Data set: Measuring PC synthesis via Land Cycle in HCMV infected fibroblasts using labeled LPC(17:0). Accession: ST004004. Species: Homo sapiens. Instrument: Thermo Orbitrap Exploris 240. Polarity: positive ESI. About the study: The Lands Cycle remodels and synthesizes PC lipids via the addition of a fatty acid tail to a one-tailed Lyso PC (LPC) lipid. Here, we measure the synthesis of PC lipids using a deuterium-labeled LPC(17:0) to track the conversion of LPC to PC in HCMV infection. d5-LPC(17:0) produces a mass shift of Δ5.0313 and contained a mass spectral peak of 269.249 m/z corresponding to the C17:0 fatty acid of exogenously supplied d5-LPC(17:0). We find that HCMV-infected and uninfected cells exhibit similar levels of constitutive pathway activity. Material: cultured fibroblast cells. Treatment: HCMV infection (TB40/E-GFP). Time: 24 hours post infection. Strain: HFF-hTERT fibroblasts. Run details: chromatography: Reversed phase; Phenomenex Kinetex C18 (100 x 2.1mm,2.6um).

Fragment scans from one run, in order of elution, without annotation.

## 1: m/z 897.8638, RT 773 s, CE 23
peak_mz  norm. int.
610.5814  100
596.5659  63
598.5811  50
600.5057  21
599.5021  18
584.5660  14
627.5324  14
582.5525  12
624.5981  10
601.5176  10

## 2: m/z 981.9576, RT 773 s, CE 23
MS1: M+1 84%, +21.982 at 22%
peak_mz  norm. int.
202.0778  100
897.7869  88
103.1310  28
417.0511  27
680.5616  25
492.8215  23
226.7519  23
308.0349  22

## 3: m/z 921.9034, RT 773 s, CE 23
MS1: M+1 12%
peak_mz  norm. int.
102.1277  100
202.0781  18
103.1313  15
203.0815  6
743.9037  5
730.1680  4
284.0420  4
659.5923  4
207.2205  4
418.1996  4

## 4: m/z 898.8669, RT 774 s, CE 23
peak_mz  norm. int.
611.5844  100
601.5181  98
599.5026  72
597.5690  58
610.5815  43
599.5843  39
596.5670  33
598.5801  23
628.5352  20
600.5061  14

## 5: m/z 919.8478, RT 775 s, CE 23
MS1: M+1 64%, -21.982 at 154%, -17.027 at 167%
peak_mz  norm. int.
620.5685  100
632.5692  80
592.5375  78
619.5648  55
591.5339  43
631.5667  34
202.0780  25
634.5858  24
606.5536  22
618.5544  22

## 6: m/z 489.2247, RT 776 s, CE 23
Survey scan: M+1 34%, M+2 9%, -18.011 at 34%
peak_mz  norm. int.
489.2252  100
202.0776  6
433.2502  2
287.6860  1
61.0929  1
108.9210  1
67.0226  1
295.3607  1
110.0844  1
400.3553  1

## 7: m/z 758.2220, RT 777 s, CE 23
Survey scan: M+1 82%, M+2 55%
peak_mz  norm. int.
299.0618  100
503.1077  51
429.0885  50
415.0358  39
355.0703  39
359.0289  37
281.0508  31
239.0947  21
221.0843  16
184.0736  13

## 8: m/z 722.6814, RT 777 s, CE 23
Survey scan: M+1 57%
peak_mz  norm. int.
202.0775  100
337.2365  18
353.8595  18
167.9188  17
89.9342  16
359.9266  16

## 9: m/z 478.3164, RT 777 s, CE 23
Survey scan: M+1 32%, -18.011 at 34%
peak_mz  norm. int.
202.0781  100
203.0818  32
459.9514  25
206.0225  20
214.1186  19
143.8468  18

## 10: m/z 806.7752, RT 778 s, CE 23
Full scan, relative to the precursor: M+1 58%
peak_mz  norm. int.
202.0783  100
102.1278  86
273.1622  29
288.2065  25
159.9699  24

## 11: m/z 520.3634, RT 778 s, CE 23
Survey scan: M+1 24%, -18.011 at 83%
peak_mz  norm. int.
202.0776  100
141.0176  32
354.6524  31
87.8755  26
102.9177  25

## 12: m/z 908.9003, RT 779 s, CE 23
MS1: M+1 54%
peak_mz  norm. int.
102.1277  100
202.0783  7
900.0660  2
460.0153  2
103.1312  2
429.0919  2
657.9762  2
202.2423  2
447.1356  2
